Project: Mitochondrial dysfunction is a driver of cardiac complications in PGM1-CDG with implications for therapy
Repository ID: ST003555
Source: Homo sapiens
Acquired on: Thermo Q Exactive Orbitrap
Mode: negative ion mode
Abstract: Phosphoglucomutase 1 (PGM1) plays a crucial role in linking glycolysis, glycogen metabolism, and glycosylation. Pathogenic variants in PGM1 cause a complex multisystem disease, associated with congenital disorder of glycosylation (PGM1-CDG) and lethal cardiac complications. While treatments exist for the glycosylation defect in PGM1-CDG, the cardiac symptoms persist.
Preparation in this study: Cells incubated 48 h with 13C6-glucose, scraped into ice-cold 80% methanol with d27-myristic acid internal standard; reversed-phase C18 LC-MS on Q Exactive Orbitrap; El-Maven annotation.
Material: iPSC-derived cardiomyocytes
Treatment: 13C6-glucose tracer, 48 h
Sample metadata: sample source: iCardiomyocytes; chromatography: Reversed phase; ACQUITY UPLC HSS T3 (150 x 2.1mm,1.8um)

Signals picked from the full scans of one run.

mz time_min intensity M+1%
116.929 0.77 4.9e6 -
115.921 0.77 2.0e6 -
73.030 0.78 3.6e6 4
86.025 0.78 1.3e6 -
87.045 0.79 1.1e7 6
116.921 0.79 5.3e6 -
132.924 0.79 4.9e6 -
99.926 0.79 4.1e6 -
232.869 0.79 3.9e6 -
114.934 0.79 2.8e6 -
101.061 0.79 2.4e6 -
113.926 0.79 2.3e6 -
216.854 0.79 1.8e6 -
200.859 0.79 1.2e6 -
230.869 0.79 1.1e6 -
234.868 0.79 8.7e5 -
293.888 0.79 6.5e5 -
141.017 0.81 7.0e6 -
174.934 0.81 1.1e6 -
156.945 0.81 5.9e5 -
99.926 0.84 1.7e6 -
72.009 0.85 6.7e5 -
140.012 0.85 4.8e5 -
155.002 0.90 1.3e6 -
376.987 0.91 2.7e6 -
363.969 0.91 8.7e5 -
258.940 0.91 8.0e5 19
334.976 0.91 7.2e5 -
379.982 0.91 5.5e5 -
362.971 0.91 5.4e5 -
202.026 0.92 5.9e6 2
187.010 0.92 5.3e6 5
377.985 0.92 3.2e6 -
343.036 0.92 2.5e6 22
335.974 0.92 2.4e6 5
236.992 0.92 1.3e6 14
378.982 0.92 8.9e5 -
329.021 0.92 6.9e5 24
321.958 0.92 6.5e5 -
174.002 0.92 6.3e5 -
188.011 0.92 6.0e5 17
301.026 0.92 5.7e5 22
283.028 0.95 1.1e7 5
156.991 0.95 8.5e6 -
317.976 0.95 7.3e6 9
399.979 0.95 3.9e6 7
316.978 0.95 2.9e6 -
398.982 0.95 1.5e6 -
269.013 0.95 1.2e6 -
284.029 0.95 9.0e5 -
333.950 0.95 7.6e5 -
467.967 0.95 7.6e5 -
351.015 0.95 7.5e5 -
433.019 0.95 6.4e5 -
385.963 0.95 5.3e5 -
400.977 0.95 5.0e5 -
127.001 0.96 7.8e6 3
365.031 0.96 5.2e6 10
481.983 0.96 4.0e6 -
497.957 0.96 2.2e6 11
415.953 0.96 1.4e6 -
480.986 0.96 9.2e5 -
496.959 0.96 6.0e5 -
414.956 0.96 5.3e5 -
209.004 0.97 1.6e6 -
141.014 0.97 9.6e5 -
579.960 0.97 6.2e5 -
291.007 0.98 2.4e6 8
373.010 0.99 1.4e6 11
388.984 1.00 1.5e6 12
306.981 1.00 1.4e6 9
455.013 1.00 7.9e5 -
552.991 1.00 6.7e5 18
141.013 1.00 5.0e5 -
470.988 1.01 1.1e6 -
127.997 1.02 1.3e6 -
545.012 1.02 1.3e6 24
568.965 1.02 6.7e5 -
307.026 1.02 6.2e5 -
142.020 1.03 9.0e6 -
157.994 1.03 1.3e6 -
650.967 1.03 5.3e5 -
463.008 1.04 4.4e6 19
447.035 1.04 3.8e6 20
381.005 1.04 3.1e6 16
299.002 1.04 1.9e6 11
478.983 1.04 1.9e6 21
627.015 1.04 7.6e5 34
642.989 1.04 7.2e5 25
367.028 1.04 6.8e5 -
724.991 1.04 5.7e5 33
405.004 1.04 5.2e5 -
709.017 1.04 5.1e5 33
469.029 1.05 1.0e7 -
649.009 1.05 6.0e6 -
598.954 1.05 5.0e6 15
746.985 1.05 4.4e6 20
551.032 1.05 4.3e6 15
731.011 1.05 3.2e6 24
762.959 1.05 2.9e6 20
813.013 1.05 1.8e6 26
696.930 1.05 1.6e6 18
926.961 1.05 1.6e6 29
910.988 1.05 1.5e6 29
942.935 1.05 1.2e6 26
715.037 1.05 1.1e6 24
560.986 1.05 9.1e5 23
396.979 1.05 8.4e5 -
895.014 1.05 7.5e5 -
992.988 1.05 6.0e5 25
1008.962 1.05 5.7e5 36
1024.935 1.05 5.3e5 -
794.906 1.05 5.3e5 24
500.977 1.06 1.3e7 14
582.981 1.06 1.1e7 15
212.075 1.06 1.0e7 -
336.970 1.06 8.7e6 9
664.983 1.06 7.7e6 18
516.951 1.06 4.1e6 13
828.986 1.06 3.1e6 20
844.960 1.06 2.3e6 25
158.989 1.06 2.2e6 -
778.932 1.06 1.4e6 23
860.934 1.06 1.2e6 -
352.944 1.06 1.0e6 -
169.048 1.06 6.5e5 -
795.973 1.06 5.0e5 52
418.973 1.07 1.4e7 11
567.007 1.07 1.1e7 15
238.994 1.07 8.6e6 8
173.104 1.07 5.3e6 -
680.957 1.07 4.7e6 18
434.948 1.07 2.9e6 11
224.023 1.07 2.6e6 18
633.035 1.07 2.0e6 18
614.928 1.07 1.2e6 17
486.962 1.07 7.9e5 -
470.033 1.07 1.5e6 -
650.013 1.07 1.1e6 -
600.952 1.07 1.1e6 19
145.098 1.07 7.9e5 -
404.958 1.07 7.5e5 -
532.925 1.07 6.5e5 -
517.091 1.07 6.1e5 -
419.113 1.09 6.6e5 -
173.104 1.10 5.3e6 6
143.021 1.10 1.7e6 -
337.110 1.10 9.6e5 13
435.087 1.10 6.3e5 -
227.101 1.10 6.0e5 -
353.083 1.10 5.8e5 -
213.086 1.10 5.3e5 -
271.081 1.10 5.3e5 -
255.107 1.11 2.8e6 8
131.083 1.11 1.7e6 -
254.968 1.11 1.1e6 -
212.075 1.15 1.2e7 -
154.062 1.15 2.5e6 7
217.003 1.15 2.5e6 7
236.065 1.15 9.3e5 -
333.950 1.17 6.6e5 -
299.006 1.18 6.8e5 20
187.010 1.18 6.0e5 15
513.931 1.20 5.8e5 -
212.075 1.23 1.0e7 -
212.075 1.28 1.1e7 -
142.975 1.32 1.1e6 -
415.953 1.37 1.2e6 -
480.986 1.37 4.9e5 -
399.979 1.40 1.3e6 -
398.982 1.40 6.5e5 -
234.976 1.41 3.4e6 6
317.976 1.41 2.6e6 -
316.978 1.41 9.9e5 -
235.973 1.42 6.0e6 6
232.975 1.42 9.3e5 -
158.939 1.42 5.3e5 -
225.061 1.44 2.0e6 13
141.020 1.44 7.1e5 -
220.119 1.45 2.1e6 11
74.025 1.45 2.0e6 -
321.079 1.45 1.5e6 -
182.066 1.45 1.3e6 -
238.031 1.45 1.2e6 -
320.033 1.45 7.4e5 -
327.100 1.45 7.1e5 -
336.007 1.45 6.8e5 -
337.054 1.45 6.4e5 -
146.082 1.45 6.3e5 -
156.028 1.46 7.4e6 6
244.094 1.46 4.2e6 -
225.061 1.46 3.9e6 7
158.035 1.46 2.9e6 5
231.081 1.46 2.1e6 -
223.067 1.46 1.2e6 -
172.002 1.46 1.2e6 -
295.052 1.46 1.1e6 -
309.067 1.46 7.6e5 -
260.108 1.47 1.1e7 6
256.094 1.47 8.1e6 13
